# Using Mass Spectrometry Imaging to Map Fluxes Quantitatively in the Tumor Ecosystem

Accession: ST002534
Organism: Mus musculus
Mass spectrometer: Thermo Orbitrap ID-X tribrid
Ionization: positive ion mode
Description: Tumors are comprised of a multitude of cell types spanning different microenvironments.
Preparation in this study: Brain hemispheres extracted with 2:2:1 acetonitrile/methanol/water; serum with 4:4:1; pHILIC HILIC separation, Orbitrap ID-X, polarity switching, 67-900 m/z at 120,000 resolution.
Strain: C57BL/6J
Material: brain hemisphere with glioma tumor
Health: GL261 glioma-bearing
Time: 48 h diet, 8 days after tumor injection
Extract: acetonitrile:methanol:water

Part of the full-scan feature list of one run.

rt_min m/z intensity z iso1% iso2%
10.37 116.071 8.5e3 - - -
10.37 89.060 6.9e3 - - -
10.37 128.071 5.2e3 - - -
10.37 99.055 4.9e3 - - -
10.37 86.096 4.3e3 - - -
10.37 151.061 4.1e3 - - -
10.40 246.181 8.0e4 1 11 -
10.40 122.096 7.9e4 - - -
10.40 79.042 6.0e4 - - -
10.40 81.045 5.4e4 - - -
10.40 123.055 5.3e4 - - -
10.40 114.066 4.7e4 - - -
10.40 127.073 3.1e4 - - -
10.40 115.087 1.1e4 - - -
10.40 157.028 6.2e3 - - -
10.40 111.055 4.8e3 - - -
10.40 111.092 4.2e3 - - -
10.40 101.071 2.9e3 - - -
10.40 124.039 2.8e3 - - -
10.44 161.128 1.4e4 - - -
10.44 144.102 4.8e3 - - -
10.47 212.092 4.2e4 - - -
10.47 125.071 4.4e3 - - -
10.47 152.092 3.0e3 - - -
10.47 238.935 2.8e3 - - -
10.47 394.883 2.7e3 - - -
10.50 79.041 1.5e4 - - -
10.50 255.098 1.1e4 - - -
10.50 177.975 1.0e4 - - -
10.50 158.154 8.1e3 - - -
10.50 84.044 4.9e3 - - -
10.50 276.196 4.2e3 - - -
10.50 147.076 3.8e3 - - -
10.50 189.135 3.7e3 - - -
10.50 498.822 3.3e3 - - -
10.50 110.060 3.0e3 - - -
10.53 81.045 5.0e4 - - -
10.53 161.128 3.2e4 - - -
10.53 100.112 1.3e4 - - -
10.53 596.809 9.9e3 - - -
10.53 72.081 7.4e3 - - -
10.53 93.045 6.4e3 - - -
10.53 634.794 6.2e3 - - -
10.53 352.922 4.3e3 - - -
10.57 574.827 2.3e4 - - -
10.57 104.037 1.2e4 - - -
10.57 114.091 9.7e3 - - -
10.57 314.915 7.2e3 - - -
10.57 132.102 4.8e3 - - -
10.57 111.092 4.3e3 - - -
10.57 129.066 2.7e3 - - -
10.60 254.949 1.6e4 - - -
10.60 144.102 1.0e4 - - -
10.60 123.964 7.4e3 - - -
10.60 184.073 6.6e3 - - -
10.60 88.076 6.4e3 - - -
10.60 494.851 4.9e3 - - -
10.60 91.054 4.5e3 - - -
10.60 163.133 4.1e3 - - -
10.60 124.059 2.8e3 - - -
10.63 144.982 7.6e4 - - -
10.63 91.029 4.4e4 - - -
10.63 137.069 1.2e4 - - -
10.63 112.051 1.1e4 - - -
10.63 188.070 5.7e3 - - -
10.66 136.062 2.7e4 - - -
10.66 116.071 6.3e3 - - -
10.66 99.055 5.4e3 - - -
10.66 171.149 5.1e3 - - -
10.66 109.076 4.6e3 - - -
10.66 103.075 4.5e3 - - -
10.66 137.046 3.8e3 - - -
10.66 113.034 2.7e3 - - -
10.70 154.086 6.1e3 - - -
10.70 102.055 3.9e3 - - -
10.70 139.050 3.2e3 - - -
10.73 454.858 8.3e3 - - -
10.73 91.054 7.7e3 - - -
10.73 93.040 6.6e3 - - -
10.73 110.060 3.0e3 - - -
10.76 122.096 7.6e4 1 10 -
10.76 236.938 6.3e4 - - -
10.76 102.128 4.5e4 - - -
10.76 91.029 4.1e4 - - -
10.76 86.060 7.0e3 - - -
10.76 130.050 6.9e3 - - -
10.76 132.102 5.7e3 - - -
10.76 199.180 4.7e3 - - -
10.76 151.096 3.7e3 - - -
10.76 397.993 2.7e3 - - -
10.79 81.045 4.4e4 - - -
10.79 416.873 2.8e4 - - -
10.79 95.060 8.1e3 - - -
10.79 72.081 6.6e3 - - -
10.79 84.044 4.0e3 - - -
10.79 159.113 3.7e3 - - -
10.79 145.985 3.3e3 - - -
10.79 112.087 3.3e3 - - -
10.79 75.100 3.2e3 - - -
10.79 90.055 3.1e3 - - -
10.79 98.060 2.9e3 - - -
10.83 100.076 7.0e3 - - -
10.83 93.040 6.4e3 - - -
10.83 88.076 5.6e3 - - -
10.83 132.077 5.1e3 - - -
10.83 138.066 3.1e3 - - -
10.83 128.082 2.9e3 - - -
10.86 158.154 6.6e3 - - -
10.86 184.073 6.0e3 - - -
10.86 147.076 3.5e3 - - -
10.89 144.982 7.9e4 - - -
10.89 81.045 4.3e4 - - -
10.89 178.975 1.1e4 - - -
10.89 118.065 5.3e3 - - -
10.93 137.060 6.8e4 - - -
10.93 104.037 9.7e3 - - -
10.93 132.077 4.2e3 - - -
10.93 144.065 4.2e3 - - -
10.93 195.123 3.5e3 - - -
10.96 147.112 5.6e4 - - -
10.96 139.123 9.8e3 - - -
10.96 147.112 7.5e3 - - -
10.96 132.102 6.7e3 - - -
10.96 113.107 6.6e3 - - -
10.96 130.050 6.4e3 - - -
10.96 99.055 6.1e3 - - -
10.96 113.071 5.2e3 - - -
10.96 148.060 4.8e3 - - -
10.96 139.018 4.7e3 - - -
10.96 126.055 4.2e3 - - -
10.96 155.090 3.0e3 - - -
10.99 152.071 3.8e4 - - -
10.99 190.107 1.1e4 - - -
10.99 115.087 9.2e3 - - -
10.99 95.060 7.9e3 - - -
10.99 131.118 7.3e3 - - -
10.99 150.055 7.1e3 - - -
10.99 88.076 5.8e3 - - -
10.99 86.096 4.9e3 - - -
10.99 152.069 4.8e3 - - -
10.99 115.123 3.0e3 - - -
10.99 142.086 2.7e3 - - -
11.02 80.049 1.1e4 - - -
11.02 112.051 1.0e4 - - -
11.02 121.086 1.0e4 - - -
11.02 521.023 8.2e3 - - -
11.02 214.927 5.7e3 - - -
11.02 112.087 4.8e3 - - -
11.02 111.055 4.7e3 - - -
11.02 696.987 4.3e3 - - -
11.02 141.051 4.1e3 - - -
11.02 129.102 3.6e3 - - -
11.02 90.055 3.5e3 - - -
11.02 119.049 3.1e3 - - -
11.02 543.005 2.9e3 - - -
11.02 698.950 2.8e3 - - -
11.02 196.133 2.7e3 - - -
11.06 212.092 6.2e4 1 10 -
11.06 130.086 6.0e4 1 6 -
11.06 84.081 3.1e4 - - -
11.06 154.086 2.9e4 - - -
11.06 137.058 1.4e4 - - -
11.06 499.041 1.4e4 - - -
11.06 130.085 8.7e3 - - -
11.06 148.116 7.5e3 - - -
11.06 84.080 7.3e3 - - -
11.06 191.091 6.3e3 - - -
11.06 345.059 5.1e3 - - -
11.06 323.077 5.1e3 - - -
11.06 522.987 5.0e3 - - -
11.06 93.045 4.5e3 - - -
11.06 144.066 3.4e3 - - -
11.06 544.968 3.2e3 - - -
11.09 87.044 1.0e4 - - -
11.09 125.071 4.7e3 - - -
11.09 675.005 4.6e3 - - -
11.09 191.103 3.3e3 - - -
11.09 128.082 3.2e3 - - -
11.09 126.066 3.1e3 - - -
11.09 134.012 2.9e3 - - -
11.12 158.154 6.3e3 - - -
11.12 111.092 4.9e3 - - -
11.12 96.044 3.6e3 - - -
11.12 100.112 3.5e3 - - -
11.12 74.060 3.5e3 - - -
11.15 91.054 2.6e4 - - -
11.15 104.071 2.4e4 - - -
11.15 130.109 2.3e4 - - -
11.15 173.477 1.1e4 - - -
11.15 100.076 6.1e3 - - -
11.15 390.882 5.0e3 - - -
11.19 80.049 1.2e4 - - -
11.19 105.045 9.2e3 - - -
11.19 184.073 7.8e3 - - -
11.19 86.060 6.6e3 - - -
11.19 116.071 6.5e3 - - -
11.19 123.080 4.9e3 - - -
11.19 84.044 4.4e3 - - -
11.19 102.055 3.4e3 - - -
11.19 153.074 3.3e3 - - -
11.19 154.061 2.8e3 - - -
11.19 124.039 2.8e3 - - -
11.19 376.921 2.7e3 - - -
11.19 126.091 2.6e3 - - -
11.22 214.091 2.1e4 - - -
11.22 131.118 6.8e3 - - -
11.22 123.100 5.6e3 - - -
11.22 132.077 4.6e3 - - -
11.22 172.116 4.5e3 - - -
11.22 105.055 3.4e3 - - -
11.22 130.107 2.8e3 - - -
11.22 78.009 2.7e3 - - -
11.25 175.117 1.1e4 - - -
11.25 90.055 2.8e3 - - -
11.28 95.060 8.3e3 - - -
11.28 89.060 5.9e3 - - -
11.28 150.055 5.1e3 - - -
11.28 118.086 4.4e3 - - -
11.28 125.071 3.5e3 - - -
11.32 175.118 8.0e4 1 7 -
11.32 115.087 1.0e4 - - -
11.32 121.086 9.8e3 - - -
11.32 123.100 6.1e3 - - -
11.32 230.125 3.0e3 - - -
11.35 151.061 4.7e3 - - -
11.35 206.154 4.5e3 - - -
11.35 123.080 3.7e3 - - -
11.35 228.196 3.2e3 - - -
11.38 178.975 1.1e4 - - -
11.38 83.060 6.4e3 - - -
11.38 126.055 4.1e3 - - -
11.38 203.139 3.5e3 - - -
11.38 168.069 3.4e3 - - -
11.38 98.060 3.2e3 - - -
11.38 74.060 2.7e3 - - -
11.41 194.085 3.3e4 - - -
11.41 138.091 1.7e4 - - -
11.41 80.049 9.0e3 - - -
11.41 112.050 8.6e3 - - -
11.41 116.071 8.5e3 - - -
11.41 105.045 8.3e3 - - -
11.41 131.118 7.4e3 - - -
11.41 86.060 7.1e3 - - -
11.41 110.071 6.7e3 - - -
11.41 72.081 5.4e3 - - -
11.41 93.045 3.5e3 - - -
11.41 176.116 3.2e3 - - -
11.41 193.133 3.1e3 - - -
11.45 213.095 7.0e3 - - -
11.45 158.092 6.1e3 - - -
11.45 234.077 5.9e3 - - -
11.45 88.076 5.4e3 - - -
11.45 139.018 4.6e3 - - -
11.45 170.118 4.6e3 - - -
11.45 130.098 4.3e3 - - -
11.45 113.071 4.0e3 - - -
11.45 111.092 3.9e3 - - -
11.45 150.055 3.6e3 - - -
11.45 120.081 3.0e3 - - -
11.48 190.107 9.2e3 - - -
11.48 93.040 5.5e3 - - -
11.48 97.991 3.3e3 - - -
11.48 152.057 3.3e3 - - -
11.48 70.065 2.8e3 - - -
11.51 173.477 1.3e4 - - -
11.51 105.045 7.6e3 - - -
11.51 123.964 7.3e3 - - -
11.51 396.887 5.9e3 - - -
11.51 152.082 5.4e3 - - -
11.51 151.061 4.5e3 - - -
11.51 163.133 4.3e3 - - -
11.54 112.050 1.0e4 - - -
11.54 189.135 9.4e3 - - -
11.54 214.099 3.9e3 - - -
11.54 476.840 3.4e3 - - -
11.58 139.123 7.9e3 - - -
11.58 132.102 6.6e3 - - -
11.58 83.060 5.9e3 - - -
11.58 109.076 3.4e3 - - -
11.58 90.055 2.9e3 - - -
11.61 190.107 1.1e4 - - -
11.61 86.060 6.4e3 - - -
11.61 150.055 4.0e3 - - -
11.64 74.096 7.9e4 - - -
11.67 112.051 1.1e4 - - -
11.67 270.148 6.9e3 - - -
11.67 100.076 6.3e3 - - -
11.67 139.018 4.4e3 - - -
11.67 125.107 3.9e3 - - -
11.67 137.046 3.6e3 - - -
11.67 136.076 2.7e3 - - -
11.71 122.096 7.7e4 1 7 -
11.71 90.091 2.1e4 - - -
11.71 130.159 1.6e4 - - -
11.71 80.049 1.1e4 - - -
11.71 178.975 1.1e4 - - -
11.71 154.086 9.1e3 - - -
11.71 105.045 8.6e3 - - -
11.71 158.154 7.6e3 - - -
11.71 89.060 6.7e3 - - -
11.71 184.073 6.6e3 - - -
11.71 83.060 6.5e3 - - -
11.71 131.118 6.3e3 - - -
11.71 93.040 6.3e3 - - -
11.71 99.055 5.4e3 - - -
11.71 188.070 5.2e3 - - -
11.71 111.055 5.0e3 - - -
11.71 116.002 4.8e3 - - -
11.71 141.051 4.4e3 - - -
11.71 96.044 4.2e3 - - -
11.71 116.143 3.7e3 - - -
11.71 162.009 3.2e3 - - -
11.71 194.117 3.1e3 - - -
11.71 146.137 2.7e3 - - -
11.74 123.964 7.7e3 - - -
11.74 114.091 7.1e3 - - -
11.74 354.908 4.4e3 - - -
11.74 84.044 4.3e3 - - -
11.74 100.112 3.7e3 - - -
11.74 656.776 3.6e3 - - -
11.74 144.065 3.0e3 - - -
11.77 74.096 2.2e4 - - -
11.77 258.920 1.3e4 - - -
11.77 144.980 1.1e4 - - -
11.77 191.091 6.1e3 - - -
11.77 88.076 5.9e3 - - -
11.77 152.082 5.4e3 - - -
11.77 157.028 4.7e3 - - -
11.77 202.925 4.3e3 - - -
11.77 163.133 4.1e3 - - -
11.77 86.096 4.0e3 - - -
11.77 111.092 4.0e3 - - -
11.77 173.081 3.9e3 - - -
11.77 154.122 2.9e3 - - -
11.77 317.015 2.8e3 - - -
11.81 86.060 6.5e3 - - -
11.81 206.154 4.2e3 - - -
11.81 102.055 3.9e3 - - -
11.87 79.042 3.7e4 1 7 -
11.87 123.080 4.4e3 - - -
11.87 93.045 4.4e3 - - -
11.87 130.086 3.9e3 - - -
11.90 74.096 8.0e4 - - -
11.90 122.096 7.4e4 - - -
11.90 72.081 5.4e3 - - -
11.90 110.071 4.3e3 - - -
11.90 412.873 4.2e3 - - -
11.90 102.055 3.6e3 - - -
11.90 629.838 2.8e3 - - -
11.94 146.081 3.0e3 - - -
11.97 74.096 3.4e4 - - -
11.97 122.095 1.6e4 - - -
11.97 116.143 5.1e3 - - -
12.00 177.975 8.7e3 - - -
12.00 139.123 7.3e3 - - -
12.00 113.107 6.5e3 - - -
12.00 86.096 4.5e3 - - -
12.00 177.102 4.3e3 - - -
12.00 111.055 4.2e3 - - -
12.00 101.071 3.8e3 - - -
12.00 147.113 3.6e3 - - -
12.04 160.076 5.0e4 - - -
12.04 213.098 3.3e4 - - -
12.04 190.107 9.2e3 - - -
12.04 112.050 8.4e3 - - -
12.04 131.118 7.5e3 - - -
12.04 104.037 7.5e3 - - -
12.04 95.060 7.1e3 - - -
12.04 88.076 6.5e3 - - -
12.04 157.028 6.1e3 - - -
12.04 116.002 5.5e3 - - -
12.04 89.060 5.2e3 - - -
12.04 99.055 5.1e3 - - -
12.04 175.119 3.9e3 - - -
12.04 199.180 3.7e3 - - -
12.04 170.118 3.6e3 - - -
12.07 145.134 1.9e4 - - -
12.07 160.074 7.4e3 - - -
12.07 116.071 5.1e3 - - -
12.07 103.075 5.0e3 - - -
12.07 188.070 4.6e3 - - -
12.07 173.081 4.1e3 - - -
12.07 111.092 4.0e3 - - -
12.07 148.060 3.5e3 - - -
12.07 164.067 3.5e3 - - -
12.07 159.113 3.4e3 - - -
12.07 132.077 3.3e3 - - -
12.10 236.934 7.0e3 - - -
12.10 213.095 6.4e3 - - -
12.10 113.071 4.9e3 - - -
12.10 214.087 2.7e3 - - -
12.13 190.107 8.5e3 - - -
12.13 112.050 8.1e3 - - -
12.13 152.071 7.9e3 - - -
12.13 132.102 7.4e3 - - -
12.13 91.054 5.9e3 - - -
12.13 72.081 5.8e3 - - -
12.13 130.050 4.3e3 - - -
12.13 144.066 3.5e3 - - -
12.13 102.055 3.4e3 - - -
